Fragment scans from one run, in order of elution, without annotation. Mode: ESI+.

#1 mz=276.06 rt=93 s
190.1819:4 199.9590:7 216.1253:6 218.9552:4 230.1267:14 231.1574:8 233.1016:6 234.8398:29 245.1233:18 252.9133:13 253.8461:10 257.0628:11 258.0220:100 258.9748:14 266.0444:6 267.1222:30 267.9348:5

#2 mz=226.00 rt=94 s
122.9704:7 154.0123:7 163.0751:9 165.9795:10 176.0944:5 180.1147:13 180.9647:4 182.1509:8 184.1956:7 184.8697:36 195.1512:13 198.1238:10 203.1829:12 205.1703:10 207.0958:19 208.0481:100 209.1078:23 217.2741:27

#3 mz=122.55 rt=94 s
78.9045:5 81.8871:10 93.0736:4 93.9211:7 101.8717:30 103.9141:100 106.0169:5 113.0373:38

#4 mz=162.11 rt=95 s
132.0127:100 143.9947:12

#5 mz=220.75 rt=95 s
159.9673:12 161.0776:14 170.0204:9 174.9359:18 177.0361:11 178.0009:10 178.9583:19 183.8530:13 187.9649:9 189.9750:23 192.0454:10 192.9447:10 199.8970:16 202.0006:100 203.1053:84 203.9735:11 211.0102:18 212.1048:24

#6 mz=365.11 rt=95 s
184.9966:33 203.0415:86 216.1152:8 244.1548:7 274.9913:29 289.9641:7 304.1344:7 305.0705:26 306.0557:11 319.0912:13 334.0547:13 335.2062:7 337.3854:8 346.0774:22 347.0130:100 348.0207:14 355.9892:60 356.7416:18

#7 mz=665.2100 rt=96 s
525.3728:9 567.5904:9 585.2311:14 591.6923:16 599.7236:9 603.2594:21 619.0874:19 620.4378:10 628.5692:16 630.5009:10 634.4274:16 635.0042:12 646.2426:57 647.1391:100 650.1712:9 653.1650:25 655.6750:19 656.2467:16

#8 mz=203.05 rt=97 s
144.0130:5 156.9113:13 161.0518:6 161.8652:100 173.0125:4 175.1170:11 179.9230:25 181.8679:7 184.9816:64 187.8633:5 194.0743:17 203.0515:16

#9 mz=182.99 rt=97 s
94.9186:9 109.0121:6 123.0323:9 123.9933:7 124.9129:5 136.9499:15 139.0543:5 140.9030:16 141.8581:100 151.0793:9 153.1556:19 155.1036:9 162.1817:5 165.0109:71 166.0490:10 173.9580:9

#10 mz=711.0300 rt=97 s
435.3540:35 495.1706:18 496.4243:26 534.4242:22 591.7961:27 609.0670:17 612.2568:31 613.1475:40 615.6255:30 652.1830:53 661.9720:34 666.2862:36 670.8459:19 678.8048:19 684.2048:24 692.0994:100 693.0865:100 693.6144:51

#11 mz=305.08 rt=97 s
173.0205:12 185.1411:4 215.0978:8 224.9786:5 230.9467:4 245.0867:18 259.0576:11 263.8718:18 269.2139:8 273.1633:4 273.9831:6 275.1349:4 277.2152:4 286.1130:8 286.9983:100 296.2504:5

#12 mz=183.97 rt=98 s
102.0856:11 103.9093:13 124.0182:19 125.0464:10 126.0290:7 127.9502:9 136.8613:7 138.0398:20 141.9885:92 142.9369:90 148.1275:8 152.1119:8 152.8488:8 156.1649:27 164.9427:8 165.9842:100 167.0953:8 175.1968:7

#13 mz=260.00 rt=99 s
156.0376:13 167.9397:9 187.0366:8 199.2550:13 200.2493:29 201.1284:12 203.1196:15 214.0693:14 215.2073:12 222.9487:8 229.0261:20 230.1546:13 231.1419:10 236.7393:10 241.0442:56 242.0467:100 242.9279:50 250.1096:10

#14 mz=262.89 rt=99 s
142.8621:7 164.8694:100 217.1390:9 218.2468:5 221.0084:4 234.2200:6 235.1791:5 244.0491:24 244.9683:51 253.1408:5 253.8024:6

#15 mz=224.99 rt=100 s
144.9191:95 149.0773:8 151.0464:10 164.1165:23 164.9745:37 169.0734:14 178.1568:21 179.0357:41 180.0543:18 183.0321:9 183.9416:11 189.0650:21 194.9339:11 196.1904:13 196.8779:26 206.0775:58 207.0591:100 207.9989:9

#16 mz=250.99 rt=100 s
162.1467:13 177.0427:8 191.1182:13 192.0992:10 205.1252:18 206.0017:7 208.2121:9 208.9455:8 209.7997:95 215.0601:27 219.1094:13 220.2401:16 222.1097:8 223.1880:23 232.0949:36 233.0358:100 241.1071:32 241.8400:21

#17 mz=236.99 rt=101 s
176.1140:11 176.9732:41 178.1071:68 179.0187:23 179.9822:13 190.0812:10 190.9416:18 193.0229:19 195.0399:20 195.7795:15 201.0250:11 206.2456:36 208.1885:14 209.1234:35 218.0471:50 219.0387:100 220.0816:15 228.2718:18

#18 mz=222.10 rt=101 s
115.9613:5 129.9908:9 148.0491:22 163.1444:4 164.0645:4 176.0462:8 180.1020:12 180.9468:6 191.9877:9 193.2094:5 194.1534:7 204.0370:100 205.0761:5 207.1725:5 213.1275:9

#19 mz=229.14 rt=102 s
128.9443:14 140.9350:5 146.9214:24 168.9753:4 183.0031:5 187.0933:8 193.0239:7 199.0726:4 201.0852:5 211.0406:100 211.9275:6 219.8109:8

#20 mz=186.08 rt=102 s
125.9534:21 126.8760:11 137.9203:5 140.0369:6 141.8730:10 144.0958:15 150.0614:4 158.0753:5 168.0101:100 169.1844:7 177.1739:5

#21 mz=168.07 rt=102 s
98.0742:6 109.0683:5 111.9918:5 121.9077:8 123.8520:12 124.9087:4 125.9149:100 137.8932:10 140.0361:13 149.9454:48 151.0683:5

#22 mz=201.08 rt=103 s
59.9119:23 110.8910:13 128.9691:43 141.0351:9 143.0514:6 147.0340:4 155.1135:9 157.0188:5 159.8833:23 165.1064:14 168.8784:8 173.0061:12 182.9314:100 184.1283:14

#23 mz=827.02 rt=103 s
384.3797:30 564.3788:22 623.3996:34 664.1923:32 665.6967:37 683.5266:24 690.3915:100 696.5515:26 739.8940:51 765.4520:30 769.1212:39 775.1063:31 778.2633:55 783.1398:28 808.3397:35 809.1938:96 810.6184:25 812.3914:34

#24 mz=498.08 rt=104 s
365.9534:11 387.7665:11 399.3730:9 400.0867:14 418.0369:17 430.9289:11 435.3218:12 454.1156:43 456.9333:18 460.9632:10 462.3536:21 466.1947:10 468.1609:18 475.6532:12 479.2320:51 480.2079:100 488.4156:10 489.4544:27

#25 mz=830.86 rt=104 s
363.2971:13 415.1851:23 535.9609:25 592.0870:11 637.7017:23 679.6757:12 685.0709:21 691.1684:19 703.2631:16 715.2182:12 755.4530:42 757.0758:21 770.4844:16 786.3346:16 787.2490:17 794.2144:24 812.3329:100 813.2554:38

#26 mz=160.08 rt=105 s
88.0986:11 97.8773:19 99.9469:11 101.0735:4 113.9764:11 116.0267:5 118.0785:18 127.9837:48 132.0603:5 142.0566:100 143.0487:12 151.0134:8

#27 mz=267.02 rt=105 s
96.9522:16 127.1582:7 164.8552:12 193.1676:7 194.9133:35 205.1872:7 219.0681:8 220.0312:8 221.1383:17 222.0600:11 223.0918:12 230.9701:8 236.1981:12 237.0292:19 239.1243:20 248.0409:32 249.0445:100 250.0009:12

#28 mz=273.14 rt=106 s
166.0004:8 187.0960:4 212.0911:18 212.9709:13 227.1501:8 229.0800:5 235.2920:5 236.9818:9 243.1077:8 245.2806:8 255.1487:100 256.0586:12 263.8002:11

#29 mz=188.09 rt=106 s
83.9284:14 110.9514:4 126.0016:28 127.9642:17 128.8503:6 140.1745:5 141.9951:12 146.0422:16 146.9431:10 152.1064:4 156.0595:7 158.0670:8 159.9408:7 169.9630:100 171.0339:10 179.0131:7

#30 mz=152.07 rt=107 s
82.9456:37 84.0109:5 89.9946:5 105.9806:6 109.0028:19 109.9533:100 111.8747:12 119.8616:7 120.9265:6 124.0451:62 124.9576:20 128.8444:10 130.9942:12 133.8940:99 134.9437:34 135.8657:5 139.9588:9 143.0625:23

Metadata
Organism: Ircinia campana
Acquired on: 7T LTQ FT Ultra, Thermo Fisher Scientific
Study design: Dissolved organic matter in reef seawater was profiled to test how sponge metabolism changes its composition. Seawater entering (inhalant) and exiting (exhalent) two Caribbean sponge species was compared with off reef seawater.
Sample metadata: method: reverse phase LC, positive ESI, FT-ICR; treatment: inhalant reef water; setting: near-shore hard bottom reef; material: seawater dissolved organic matter extract
Project: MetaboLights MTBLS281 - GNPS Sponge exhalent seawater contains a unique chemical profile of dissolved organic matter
